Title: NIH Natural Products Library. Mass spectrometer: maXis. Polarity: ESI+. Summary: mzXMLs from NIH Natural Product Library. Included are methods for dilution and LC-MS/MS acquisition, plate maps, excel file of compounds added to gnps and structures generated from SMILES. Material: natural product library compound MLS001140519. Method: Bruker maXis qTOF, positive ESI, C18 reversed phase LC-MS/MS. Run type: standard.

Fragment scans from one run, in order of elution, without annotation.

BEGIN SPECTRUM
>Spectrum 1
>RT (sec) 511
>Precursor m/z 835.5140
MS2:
135.1034(103);
142.0710(119);
166.1320(128);
172.1138(241);
173.0799(999);
174.1308(151);
175.0397(115);
175.0897(151);
175.1250(472);
176.1183(103);
176.1518(220);
218.9219(103);
226.9524(243);
357.1483(147);
362.9281(126);
369.3127(101);
370.7560(103);
372.1791(110);
430.9111(108);
507.2966(105);
532.1042(103);
681.2229(110);
685.4271(119);
686.4435(128);
702.6821(124);
719.4632(105);
832.0347(108);
832.5950(174)
END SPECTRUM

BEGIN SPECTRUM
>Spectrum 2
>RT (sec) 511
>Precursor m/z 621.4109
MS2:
102.0971(494);
129.9991(569);
184.8937(451);
192.9497(483);
199.0629(429);
202.9031(472);
204.9637(408);
240.9716(354);
243.8907(397);
281.9399(419);
337.3564(354);
339.3516(365);
340.3666(688);
353.1725(451);
387.2103(387);
430.2907(376);
440.2436(376);
506.3512(516);
517.3333(494);
522.2339(408);
565.3843(397);
584.8714(494);
617.4565(387);
619.3174(376);
619.3715(709);
619.4392(999);
619.5266(483);
619.6219(441)
END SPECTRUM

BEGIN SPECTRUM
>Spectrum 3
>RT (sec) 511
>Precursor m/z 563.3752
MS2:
107.9670(235);
119.9872(181);
158.9616(196);
184.8856(333);
186.8991(176);
204.9209(191);
211.0579(245);
237.1159(191);
272.9331(176);
273.0252(201);
273.1600(250);
281.2986(176);
282.2787(220);
283.9687(206);
310.3177(186);
313.2099(215);
323.1715(186);
357.1435(323);
371.1585(215);
386.3296(215);
419.6928(279);
491.3269(206);
523.3497(181);
530.1091(255);
537.2863(240);
560.3766(309);
561.4030(622);
563.3739(999)
END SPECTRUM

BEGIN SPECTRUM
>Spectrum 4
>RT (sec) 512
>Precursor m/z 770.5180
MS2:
107.0712(124);
108.0815(999);
109.0777(569);
110.0803(116);
158.9630(211);
191.8700(144);
214.9701(113);
219.9300(116);
226.9556(211);
228.9763(136);
233.9116(116);
236.7480(152);
284.9015(116);
336.1945(165);
371.1514(116);
384.1533(126);
397.2372(142);
441.2836(124);
444.3325(157);
493.0307(113);
495.2754(167);
519.3885(136);
685.4471(250);
686.4427(196);
709.5830(121);
766.5294(139);
767.4279(139);
768.7352(121)
END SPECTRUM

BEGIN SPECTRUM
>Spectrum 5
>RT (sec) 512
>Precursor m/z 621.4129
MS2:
161.1317(147);
214.9788(221);
216.9238(212);
239.9066(164);
253.8842(147);
270.9668(164);
293.2153(160);
302.8702(151);
309.1719(195);
312.2886(195);
331.3150(177);
341.3818(272);
348.0442(164);
422.7887(151);
477.2975(151);
491.2646(173);
519.3627(182);
545.3847(160);
553.3744(199);
558.2415(195);
600.2823(177);
616.7932(186);
618.4454(151);
618.7720(190);
619.3187(238);
619.4223(463);
619.5518(177);
621.4163(999)
END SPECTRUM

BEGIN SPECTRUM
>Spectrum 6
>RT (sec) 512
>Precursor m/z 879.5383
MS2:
129.9869(136);
157.0974(72);
159.9616(69);
163.1185(72);
177.1762(77);
213.1443(128);
214.1625(72);
215.0985(78);
215.1306(70);
216.0962(81);
217.1069(999);
218.1050(259);
219.0984(128);
243.9340(73);
265.1373(73);
337.1075(88);
371.1632(72);
431.2072(70);
471.1112(217);
473.1201(70);
565.0950(70);
685.4064(72);
693.3374(72);
709.3931(80);
710.3944(73);
868.1193(81);
876.5804(129);
877.6199(78)
END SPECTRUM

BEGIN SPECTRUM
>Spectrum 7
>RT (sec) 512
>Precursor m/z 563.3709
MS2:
158.9635(129);
172.0662(111);
184.8919(137);
225.1973(119);
226.9493(79);
227.0948(132);
246.9022(87);
268.3000(113);
281.3063(140);
282.2793(132);
305.1153(124);
314.8707(97);
351.3007(103);
371.1619(111);
373.2046(113);
463.5020(84);
465.1531(129);
483.4088(97);
501.3560(82);
548.4706(84);
552.2479(119);
558.0863(127);
560.3699(127);
560.5433(124);
560.5857(92);
561.3237(97);
561.3909(208);
563.3783(999)
END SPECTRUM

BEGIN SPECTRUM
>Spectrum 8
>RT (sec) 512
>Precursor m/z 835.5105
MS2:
137.9661(122);
155.8973(116);
158.9664(252);
171.0935(155);
171.1510(130);
172.1069(122);
173.0808(999);
174.0825(199);
175.0342(138);
175.1219(293);
176.1201(219);
177.1630(127);
192.0437(127);
226.9474(274);
298.9069(113);
304.8720(119);
329.2497(113);
341.0362(127);
357.2608(116);
361.0288(119);
362.9335(246);
466.3042(116);
479.1909(113);
498.8947(125);
526.3575(116);
832.5865(138);
833.6019(191);
833.6994(125)
END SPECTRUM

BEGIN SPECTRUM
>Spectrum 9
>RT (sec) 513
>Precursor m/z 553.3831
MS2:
109.9803(211);
140.1491(205);
157.0902(216);
195.9361(244);
197.1191(289);
266.9819(272);
283.2610(244);
289.0627(222);
289.1575(189);
297.3405(233);
298.3540(294);
299.3616(200);
309.8659(183);
312.3059(222);
317.1889(261);
319.1308(194);
330.2443(250);
351.9957(244);
364.1334(233);
385.1847(194);
433.8531(239);
461.0638(200);
499.1136(244);
521.7070(283);
547.3398(222);
550.6326(511);
551.3722(516);
551.6366(999)
END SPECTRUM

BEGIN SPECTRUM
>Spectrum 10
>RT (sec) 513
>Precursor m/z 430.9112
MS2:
119.0908(448);
121.0821(310);
129.9872(344);
132.0923(276);
136.1141(413);
148.1123(362);
150.9329(207);
158.9663(568);
184.8804(336);
195.2068(413);
197.0716(301);
226.9558(388);
275.1078(301);
291.1951(327);
309.2706(336);
311.2942(999);
312.2991(396);
312.9919(146);
313.1081(172);
315.1399(190);
338.1578(258);
396.2272(448);
415.1756(146);
415.3216(146);
426.7521(129);
428.2418(284);
429.2102(190);
429.3076(698)
END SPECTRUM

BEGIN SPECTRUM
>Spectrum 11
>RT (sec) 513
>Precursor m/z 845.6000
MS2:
120.9879(196);
135.0851(167);
162.9399(171);
167.0724(160);
183.1282(178);
200.9575(196);
207.1013(200);
213.9941(164);
214.0436(167);
243.9395(200);
251.0866(171);
261.0767(225);
262.8710(167);
279.0840(265);
281.1087(185);
308.0398(185);
345.2325(171);
380.2088(164);
380.3835(178);
429.3009(164);
664.3431(174);
667.0544(174);
785.5552(193);
785.6064(247);
837.8497(171);
843.5879(316);
843.6562(410);
845.5975(999)
END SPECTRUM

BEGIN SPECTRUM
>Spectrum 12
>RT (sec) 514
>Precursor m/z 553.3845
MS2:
123.0920(102);
138.0598(95);
171.0628(110);
216.9154(113);
226.1215(125);
264.1826(133);
268.2614(100);
285.7863(118);
297.3335(110);
298.3434(128);
311.2983(128);
312.2985(92);
313.1812(136);
336.3557(95);
343.2125(110);
369.2670(100);
370.2184(131);
465.2441(97);
486.7982(92);
515.2399(100);
525.1081(92);
531.3511(97);
550.6287(233);
551.3851(125);
551.4887(120);
551.6374(238);
551.7018(108);
553.3887(999)
END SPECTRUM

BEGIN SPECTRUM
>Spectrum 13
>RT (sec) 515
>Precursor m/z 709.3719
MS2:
135.0457(403);
158.9616(655);
182.1222(336);
186.8774(361);
186.9074(369);
200.9546(378);
221.9806(344);
226.9513(327);
232.8904(353);
260.3022(403);
269.8708(369);
282.8900(336);
376.2219(361);
388.3197(327);
439.2017(756);
439.4091(403);
447.1402(336);
450.1755(369);
467.1650(386);
472.4012(327);
473.9129(369);
607.3849(336);
640.4411(336);
654.3314(579);
693.3445(386);
705.4551(344);
707.4743(999);
709.3737(562)
END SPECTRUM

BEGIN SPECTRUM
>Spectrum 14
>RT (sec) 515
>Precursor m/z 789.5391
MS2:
122.0972(488);
124.0833(343);
130.1599(436);
161.0664(302);
173.1517(285);
207.1035(395);
216.9212(285);
218.8131(366);
226.9482(447);
229.1122(302);
259.8849(296);
274.0985(285);
279.0858(645);
295.1651(308);
346.1755(761);
371.1684(285);
416.4904(343);
456.7489(285);
496.2629(320);
505.2997(285);
700.4737(285);
709.3912(633);
710.3533(366);
711.3849(325);
728.5730(308);
787.5162(389);
787.5752(447);
789.5481(999)
END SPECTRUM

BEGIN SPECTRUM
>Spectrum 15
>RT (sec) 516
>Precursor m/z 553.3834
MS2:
123.0300(220);
133.0913(234);
160.0800(170);
175.1422(192);
177.1127(183);
184.8909(188);
199.9004(188);
213.1037(247);
252.8832(225);
255.2339(174);
267.1082(225);
281.0547(206);
298.2982(188);
298.3431(183);
299.3648(234);
311.3023(225);
312.2836(234);
314.1861(238);
323.2714(225);
351.1031(197);
518.2024(220);
537.2812(179);
550.2248(215);
550.6303(403);
550.8267(197);
551.3603(344);
551.6396(412);
553.3879(999)
END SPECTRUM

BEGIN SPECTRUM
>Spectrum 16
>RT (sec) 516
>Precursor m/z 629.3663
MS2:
121.0600(154);
135.0108(252);
136.0349(218);
148.9342(154);
158.9661(158);
184.8936(218);
192.0272(175);
216.9180(184);
224.9614(192);
238.1220(162);
255.9594(149);
265.9606(158);
278.9766(149);
320.8640(175);
324.2885(158);
341.3525(162);
347.1018(162);
562.6613(192);
564.3715(196);
625.4312(154);
626.3900(196);
626.4299(184);
626.8533(166);
626.9131(222);
627.5362(248);
627.5694(171);
627.8331(209);
629.3705(999)
END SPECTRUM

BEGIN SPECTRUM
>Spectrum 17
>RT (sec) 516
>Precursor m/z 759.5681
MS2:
95.0729(194);
142.9405(168);
158.9689(168);
179.0303(160);
184.8936(231);
216.9172(160);
226.9557(302);
230.0196(198);
256.1345(179);
260.9476(209);
265.9597(328);
270.9767(205);
321.6988(227);
359.1858(190);
373.1317(198);
383.1671(179);
401.9479(164);
423.2070(224);
472.2412(183);
623.4645(198);
647.4531(496);
731.6743(175);
756.5373(470);
757.0266(287);
757.5605(183);
757.9742(183);
759.5688(839);
759.5752(999)
END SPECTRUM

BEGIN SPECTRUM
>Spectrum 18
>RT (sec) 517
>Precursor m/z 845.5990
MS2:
129.9551(130);
129.9862(253);
158.9581(125);
184.1123(120);
187.0758(130);
206.0820(125);
207.0717(130);
216.9151(128);
218.9188(148);
225.0838(115);
226.9498(215);
233.0389(128);
251.0943(125);
252.0957(199);
261.0795(192);
279.0899(376);
280.0971(138);
289.1434(128);
340.8893(133);
521.7833(140);
561.3412(138);
605.4576(118);
733.4775(199);
842.5730(118);
843.5707(217);
843.6323(179);
844.0845(174);
845.6056(999)
END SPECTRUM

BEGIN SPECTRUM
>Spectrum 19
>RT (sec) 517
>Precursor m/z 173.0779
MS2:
115.0551(473);
116.0478(463);
132.0669(315);
134.0919(242);
143.0714(358);
145.0732(442);
156.0539(305);
159.0015(273);
159.0542(326);
159.0919(284);
160.1005(999);
171.1068(379)
END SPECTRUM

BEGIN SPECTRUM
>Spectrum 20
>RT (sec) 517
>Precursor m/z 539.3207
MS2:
116.0544(90);
131.0854(88);
171.0680(77);
184.8869(161);
221.9687(73);
231.0019(77);
252.0581(77);
264.8591(93);
271.1114(73);
283.2505(88);
301.0515(77);
385.1553(95);
400.0274(95);
414.1580(112);
425.2360(99);
429.2635(101);
432.2293(82);
441.2175(470);
442.2339(218);
443.2198(73);
491.5079(101);
496.1253(77);
497.2795(999);
498.2837(509);
499.2807(161);
515.3029(99);
537.3330(115);
537.3998(291)
END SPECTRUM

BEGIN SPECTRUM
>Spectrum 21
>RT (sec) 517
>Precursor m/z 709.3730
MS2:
111.1186(424);
121.0995(408);
148.1194(368);
175.0661(440);
201.9630(431);
226.9543(431);
243.9461(336);
265.9572(360);
288.1612(368);
309.2949(336);
312.2913(336);
321.2496(392);
335.2542(424);
362.9302(384);
385.1805(471);
430.9145(360);
489.1942(376);
497.3096(456);
515.9221(392);
523.3626(392);
564.6417(431);
587.4162(344);
693.3608(815);
706.4902(424);
706.8881(408);
707.4797(599);
707.5357(695);
709.3771(999)
END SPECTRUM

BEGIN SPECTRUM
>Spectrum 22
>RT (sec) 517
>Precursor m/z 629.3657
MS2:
129.9893(84);
135.0063(84);
165.0180(84);
184.8830(86);
215.9812(99);
216.9300(84);
243.9487(213);
259.9105(92);
267.0337(79);
291.8847(77);
293.1681(99);
311.3038(101);
369.7910(84);
418.9064(75);
424.9282(75);
464.2099(73);
545.0045(123);
545.4088(117);
560.4358(110);
586.6447(95);
591.2089(123);
598.8895(81);
599.6052(121);
612.8807(90);
626.3907(92);
627.4016(73);
627.4772(81);
629.3705(999)
END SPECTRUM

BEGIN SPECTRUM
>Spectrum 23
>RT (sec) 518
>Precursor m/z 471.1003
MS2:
105.9437(118);
116.0528(419);
159.9996(138);
160.1709(125);
172.1172(999);
174.1167(118);
196.1338(122);
197.9721(186);
200.1399(135);
206.2394(179);
210.0844(98);
221.8560(125);
239.7867(84);
252.8740(105);
261.0411(125);
262.0357(138);
330.8122(95);
341.2720(155);
347.1616(91);
358.8732(111);
371.2507(128);
385.2274(142);
421.2397(122);
436.2648(95);
439.9473(118);
443.3059(108);
468.4563(108);
469.4001(105)
END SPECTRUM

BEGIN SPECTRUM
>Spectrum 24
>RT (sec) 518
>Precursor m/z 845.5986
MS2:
129.9871(190);
148.0443(170);
158.9649(198);
215.0696(174);
216.9251(182);
226.9549(320);
235.0854(291);
261.0765(372);
263.0893(182);
279.0856(315);
281.7094(214);
288.1496(178);
297.0976(356);
304.8481(210);
317.1710(174);
329.2393(174);
352.8772(194);
401.2265(190);
446.8623(178);
491.2256(178);
561.3452(315);
621.3749(230);
624.3849(182);
676.0022(190);
843.5809(271);
843.6644(514);
844.0535(230);
845.6041(999)
END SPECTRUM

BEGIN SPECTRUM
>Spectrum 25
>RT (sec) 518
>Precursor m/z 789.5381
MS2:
115.1577(500);
124.0852(543);
128.9566(478);
162.9384(532);
175.0371(489);
175.0687(587);
191.0716(554);
207.1121(576);
226.9530(749);
233.0775(521);
248.1739(576);
279.0845(999);
331.2394(478);
338.9779(467);
379.9137(793);
381.9375(565);
495.2523(521);
505.2895(587);
583.2462(510);
652.9014(597);
655.7830(695);
658.4666(576);
709.3870(510);
713.3798(500);
729.5303(706);
757.7833(554);
786.4988(597);
787.5923(554)
END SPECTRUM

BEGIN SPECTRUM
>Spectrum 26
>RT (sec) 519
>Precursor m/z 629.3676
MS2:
109.0825(605);
128.9521(605);
129.9802(500);
184.9018(513);
185.8964(500);
200.9601(657);
226.9441(591);
236.9886(578);
274.0884(631);
280.2181(526);
284.8447(552);
287.1571(552);
305.1678(500);
324.3174(605);
342.1990(618);
358.1533(657);
371.1432(500);
411.3073(605);
415.1913(526);
559.3524(670);
569.2762(605);
611.2654(657);
619.4362(526);
626.3631(605);
626.4005(999);
627.3889(723);
627.4270(605);
627.8558(710)
END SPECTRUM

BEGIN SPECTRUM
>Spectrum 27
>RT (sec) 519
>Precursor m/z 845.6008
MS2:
124.1408(392);
158.9667(428);
159.0845(384);
177.0890(446);
216.9215(597);
226.9522(660);
227.9537(401);
233.0499(464);
233.0862(910);
235.1021(651);
251.0952(384);
261.0775(758);
265.9581(830);
279.0899(999);
280.0987(437);
282.9634(384);
294.2185(410);
317.1708(437);
362.9322(446);
382.2057(392);
419.9456(392);
455.3290(392);
491.2341(392);
520.3072(481);
650.4065(419);
745.6309(384);
785.5828(901);
843.6752(473)
END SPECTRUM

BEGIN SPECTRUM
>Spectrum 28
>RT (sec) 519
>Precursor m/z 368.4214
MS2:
116.9996(210);
138.0995(265);
147.9353(91);
175.1108(251);
182.1516(286);
200.1680(405);
201.1774(489);
271.3358(35);
282.2809(314);
283.2648(217);
284.2929(999);
284.8884(321);
285.2009(168);
285.3056(363);
286.2910(147);
292.2281(175);
312.9457(280);
325.3290(196);
338.1867(238);
347.6697(259);
356.1485(300);
366.3772(321)
END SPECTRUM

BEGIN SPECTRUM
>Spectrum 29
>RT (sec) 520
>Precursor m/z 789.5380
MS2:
123.1030(999);
135.0016(485);
139.9464(541);
158.9658(747);
206.0850(504);
207.1028(429);
208.1014(523);
215.0743(476);
217.0835(654);
226.9560(719);
229.0940(616);
243.9342(644);
279.0931(943);
282.9701(495);
352.1484(495);
364.9310(429);
418.2018(439);
453.1826(709);
487.2678(476);
505.1740(541);
505.2721(541);
633.4236(448);
709.3707(635);
709.3839(747);
711.3755(485);
729.5257(682);
786.5571(644);
786.6080(467)
END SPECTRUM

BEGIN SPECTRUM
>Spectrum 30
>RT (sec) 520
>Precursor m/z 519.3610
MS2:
129.9826(223);
144.0780(207);
158.9657(181);
170.1556(217);
181.2155(191);
193.1157(171);
207.9265(233);
212.1202(191);
249.2349(171);
269.1423(223);
277.0953(191);
283.2651(160);
295.1073(150);
298.3400(166);
301.2346(269);
315.1257(186);
337.1483(217);
355.1729(217);
377.2070(336);
381.3466(207);
407.2461(243);
408.2321(228);
427.2538(176);
447.2575(181);
516.2469(233);
517.3727(714);
517.4515(191);
519.3656(999)
END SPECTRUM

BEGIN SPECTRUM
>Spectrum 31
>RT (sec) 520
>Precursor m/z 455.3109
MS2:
108.0808(636);
117.9597(309);
128.1534(763);
143.0859(672);
173.1176(763);
252.8899(799);
316.1617(999);
329.2467(745);
339.1613(872);
372.0336(654);
386.1891(381);
411.2753(672);
411.3076(272);
412.1759(91);
415.2971(145);
452.2514(527);
455.3124(527)
END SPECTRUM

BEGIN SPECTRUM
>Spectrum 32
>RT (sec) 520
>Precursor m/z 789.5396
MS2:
122.0014(201);
124.0898(173);
129.9894(173);
161.1068(194);
175.7964(187);
189.0909(176);
207.1122(247);
226.9527(350);
235.1004(286);
240.9007(208);
243.9447(247);
251.0968(230);
279.0869(434);
282.9771(184);
291.2969(191);
292.1978(173);
294.8643(173);
297.1037(187);
317.1747(212);
431.2122(166);
505.2716(258);
617.4070(325);
709.3824(286);
710.3946(212);
730.5220(244);
786.5221(173);
787.5799(169);
789.5509(999)
END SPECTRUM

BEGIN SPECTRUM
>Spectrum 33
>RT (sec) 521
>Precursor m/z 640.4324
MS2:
129.9920(148);
135.0018(151);
155.1852(137);
191.1295(192);
239.1339(175);
243.9505(292);
252.9596(227);
255.2311(130);
270.0148(134);
283.2626(505);
284.2691(237);
303.9351(130);
310.2954(141);
311.2939(268);
312.2963(275);
356.3592(130);
367.1322(130);
371.1693(134);
371.8340(144);
413.2717(144);
432.6600(141);
583.5206(130);
609.0045(155);
633.1137(130);
636.1420(209);
636.9354(144);
637.6489(155);
640.4413(999)
END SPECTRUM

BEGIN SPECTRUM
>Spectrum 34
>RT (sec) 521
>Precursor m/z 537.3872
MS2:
107.9691(384);
129.9880(339);
149.1848(348);
158.9617(268);
184.8969(410);
186.8938(241);
208.1705(375);
220.1134(241);
229.8087(571);
245.1233(241);
254.8338(348);
265.0115(375);
280.8817(348);
282.2778(330);
299.0451(268);
311.3039(339);
326.9791(277);
371.1618(348);
437.2931(259);
465.2828(330);
497.2966(259);
498.2291(401);
498.2913(321);
517.3337(241);
534.3383(312);
535.3049(339);
535.4545(312);
537.3937(999)
END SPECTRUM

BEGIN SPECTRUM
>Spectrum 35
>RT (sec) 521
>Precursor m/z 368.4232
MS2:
116.1123(588);
129.9894(573);
130.9966(705);
134.0115(735);
135.0758(617);
154.1283(544);
155.0241(485);
156.1785(544);
177.1554(646);
184.8885(353);
185.8938(353);
224.1327(705);
282.2677(500);
282.3179(661);
283.2718(147);
284.2880(999);
284.3447(353);
285.2953(500);
286.6955(176);
300.1751(544);
324.3177(735);
337.1082(353);
366.0957(632);
366.1909(544);
366.3585(529)
END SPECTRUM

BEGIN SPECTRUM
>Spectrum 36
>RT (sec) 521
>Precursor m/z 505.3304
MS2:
149.1337(348);
155.9647(400);
158.9667(391);
165.0846(365);
199.0940(321);
226.9483(321);
252.1435(365);
260.1160(235);
298.2472(313);
337.0570(400);
337.1118(339);
353.0868(348);
371.1707(269);
372.1679(261);
374.2173(365);
386.4356(382);
398.1866(348);
430.9891(287);
431.2577(295);
437.2216(999);
445.3409(321);
465.1454(348);
473.0771(478);
501.3971(400);
502.3736(512);
503.3123(512);
503.3563(452);
503.4046(313)
END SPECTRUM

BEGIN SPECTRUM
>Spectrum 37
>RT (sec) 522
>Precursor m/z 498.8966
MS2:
158.9622(809);
165.0564(370);
171.0758(420);
184.8830(320);
200.8699(380);
204.0900(370);
205.0806(470);
226.9479(999);
227.9629(360);
245.2417(130);
296.1062(260);
313.2770(420);
350.9247(400);
355.2216(380);
417.1609(380);
428.2251(250);
455.3039(280);
456.2089(480);
457.3404(240);
466.9715(50);
484.3772(280);
495.5582(240);
495.5892(400);
496.0324(120);
496.3250(380);
496.3906(420);
497.2921(110);
497.3952(330)
END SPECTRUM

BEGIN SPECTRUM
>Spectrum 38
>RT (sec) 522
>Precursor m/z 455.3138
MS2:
121.0667(779);
140.1467(542);
166.0219(643);
184.8830(491);
238.8908(423);
244.0681(474);
263.7170(576);
299.1277(999);
313.1678(559);
315.1645(863);
339.3335(643);
352.1001(237);
371.1703(542);
385.1767(898);
413.2595(525);
414.2797(390);
434.1764(931);
452.2344(322);
453.3143(525)
END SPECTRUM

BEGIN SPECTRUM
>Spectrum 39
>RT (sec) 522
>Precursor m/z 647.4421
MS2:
140.0783(404);
147.1147(283);
174.9345(333);
189.0577(319);
218.9191(255);
226.7504(255);
226.9530(695);
229.0339(319);
232.9845(283);
247.0997(290);
255.1643(305);
264.9369(368);
267.0598(248);
279.0900(290);
289.1371(262);
291.1916(404);
296.8978(305);
304.9803(283);
307.1286(290);
320.2516(255);
338.9597(298);
347.1768(255);
455.3251(276);
536.3414(290);
592.3953(290);
645.3660(319);
645.4041(276);
645.4827(999)
END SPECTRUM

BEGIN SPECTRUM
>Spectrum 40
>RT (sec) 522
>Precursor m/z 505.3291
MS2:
129.9984(288);
140.1419(223);
155.9870(168);
184.8802(223);
184.8907(217);
186.8910(185);
219.0163(109);
233.9821(174);
243.9406(190);
252.8709(261);
295.1480(293);
308.7667(288);
340.7575(233);
371.1513(206);
414.4012(152);
437.2340(206);
459.3857(195);
474.3636(168);
479.9022(141);
503.2795(195);
503.3287(179);
505.3355(999)
END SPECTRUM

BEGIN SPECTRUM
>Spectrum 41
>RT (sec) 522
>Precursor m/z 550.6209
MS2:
107.9684(217);
122.0828(201);
137.1097(139);
158.9641(168);
169.0436(180);
170.9379(176);
175.9547(254);
177.1077(176);
184.8830(143);
195.0705(151);
197.9834(205);
199.0996(147);
215.1018(172);
217.1118(184);
249.9518(147);
298.3469(303);
303.1306(156);
310.8861(176);
344.2715(151);
355.3455(135);
370.2161(225);
429.3007(192);
441.3053(156);
479.3355(205);
507.7319(135);
533.5242(160);
547.3836(143);
550.6285(999)
END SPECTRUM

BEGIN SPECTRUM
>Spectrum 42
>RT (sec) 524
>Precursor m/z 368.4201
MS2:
99.8751(74);
116.9824(95);
134.1059(122);
167.9841(113);
168.9943(107);
182.1677(65);
184.8828(140);
190.0906(104);
202.2175(113);
269.1093(48);
284.2932(345);
285.2950(101);
287.0187(104);
305.3068(116);
307.1074(92);
325.3342(86);
336.1656(104);
366.1867(116);
368.4230(999)
END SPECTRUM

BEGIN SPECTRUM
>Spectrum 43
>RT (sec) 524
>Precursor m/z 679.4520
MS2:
129.9882(266);
148.1217(272);
158.9640(228);
181.9529(234);
192.9855(228);
215.0782(266);
226.9486(424);
243.0180(291);
252.8842(253);
270.9781(285);
287.1401(240);
292.9702(323);
294.8845(247);
297.3023(348);
301.2308(297);
325.0848(601);
339.0157(240);
379.0798(266);
390.1805(310);
439.2038(253);
441.2008(253);
495.2641(443);
609.3698(291);
629.3077(278);
640.5513(297);
643.4257(392);
668.2260(240);
677.4696(999)
END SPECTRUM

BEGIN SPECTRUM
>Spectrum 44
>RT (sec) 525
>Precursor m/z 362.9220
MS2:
107.9693(999);
158.9632(759);
226.9396(870);
243.1489(648);
245.1143(555);
261.1349(944);
284.1203(851);
289.1172(352);
291.1411(611);
344.1723(167);
350.1650(870);
357.2243(352);
360.3496(407);
361.1812(777)
END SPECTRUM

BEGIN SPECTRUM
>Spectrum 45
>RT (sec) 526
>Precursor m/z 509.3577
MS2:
166.0630(351);
171.0005(342);
172.1110(441);
179.9746(423);
185.0753(315);
189.0496(270);
201.1127(306);
208.1275(531);
269.2502(351);
284.8518(252);
288.1364(387);
311.0969(414);
318.8038(288);
325.0459(288);
337.8066(252);
343.3012(459);
371.0670(360);
371.1661(378);
372.2065(252);
428.1965(270);
430.1963(414);
453.2637(423);
466.1635(486);
505.3402(306);
507.3290(342);
507.4228(351);
507.4721(369);
509.3567(999)
END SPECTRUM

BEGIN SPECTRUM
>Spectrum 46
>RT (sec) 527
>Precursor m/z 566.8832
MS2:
129.9826(244);
145.9596(239);
150.9867(358);
158.9662(885);
170.0466(261);
191.1103(201);
196.9459(179);
225.8943(217);
226.9502(999);
243.1922(141);
300.1097(223);
309.1972(195);
310.3146(206);
327.1088(147);
398.1193(244);
481.2550(223);
499.3280(152);
513.9309(163);
514.3416(152);
548.0013(217);
563.3816(342);
563.5409(152);
564.3113(201);
564.3806(331);
564.4909(255);
565.3140(239);
565.3456(206);
565.3804(212)
END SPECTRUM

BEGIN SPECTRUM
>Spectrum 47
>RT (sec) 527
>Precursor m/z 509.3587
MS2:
124.0811(384);
132.9860(232);
197.9780(312);
216.9302(304);
243.1426(272);
243.9470(368);
259.1252(400);
262.1101(232);
272.1581(272);
279.9021(392);
283.2653(248);
313.1645(304);
318.0013(240);
319.2020(328);
325.8215(400);
342.3468(336);
369.2137(200);
371.1761(352);
469.0989(224);
475.3398(352);
485.7672(376);
506.3564(376);
507.2481(296);
507.2794(216);
507.3196(376);
507.3318(360);
507.4543(304);
509.3606(999)
END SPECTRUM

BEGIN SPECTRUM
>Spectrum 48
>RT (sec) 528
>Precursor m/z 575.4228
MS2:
156.9855(218);
158.9645(209);
179.9666(168);
209.1279(236);
215.1370(200);
216.9120(186);
236.9753(213);
256.1255(209);
277.7054(168);
279.1434(173);
283.0375(182);
307.1141(204);
331.8777(173);
371.1537(259);
371.1974(191);
386.1894(177);
408.1414(213);
425.1913(191);
463.2989(568);
482.1681(213);
483.0469(186);
572.3769(195);
572.4108(200);
572.4727(322);
573.4202(313);
573.4279(309);
573.4819(182);
575.4268(999)
END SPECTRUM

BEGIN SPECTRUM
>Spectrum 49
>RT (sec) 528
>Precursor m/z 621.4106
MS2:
117.0579(130);
129.9895(172);
147.0002(151);
158.9592(130);
197.9808(119);
200.2331(119);
209.0416(142);
243.9439(133);
247.1062(122);
272.8414(116);
284.8553(145);
305.1822(142);
340.3536(116);
354.1649(125);
369.2214(172);
374.6681(151);
409.1552(148);
441.4812(139);
447.2879(157);
489.3840(184);
519.2689(190);
556.8707(157);
577.4023(116);
619.4114(252);
619.4256(213);
619.4449(285);
619.4975(166);
621.4174(999)
END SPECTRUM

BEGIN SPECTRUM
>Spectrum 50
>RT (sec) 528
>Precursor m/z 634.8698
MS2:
107.8906(315);
122.0994(248);
128.9590(232);
129.9849(281);
156.9556(221);
158.9610(784);
158.9770(248);
214.9911(221);
219.1933(326);
226.9065(270);
226.9509(999);
231.0990(248);
240.1600(287);
282.9806(232);
283.2560(248);
310.3171(237);
311.2952(276);
340.3648(221);
371.1744(287);
410.1543(254);
524.9443(287);
543.7373(254);
563.3992(243);
585.3685(281);
600.3522(248);
631.9528(304);
633.1041(276);
633.2994(226)
END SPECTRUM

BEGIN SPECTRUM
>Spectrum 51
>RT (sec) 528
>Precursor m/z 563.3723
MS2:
139.0462(86);
155.9399(83);
158.9709(83);
184.8913(75);
226.9516(160);
245.9250(77);
247.1969(90);
267.2682(103);
281.2931(90);
282.2712(156);
310.3217(79);
313.1962(81);
320.6723(81);
343.0985(90);
345.1402(70);
353.1244(77);
357.1639(77);
371.2856(86);
372.2488(79);
380.9078(77);
390.3071(90);
391.2474(72);
396.4374(147);
439.3552(83);
560.5177(140);
561.3964(92);
561.4974(81);
563.3768(999)
END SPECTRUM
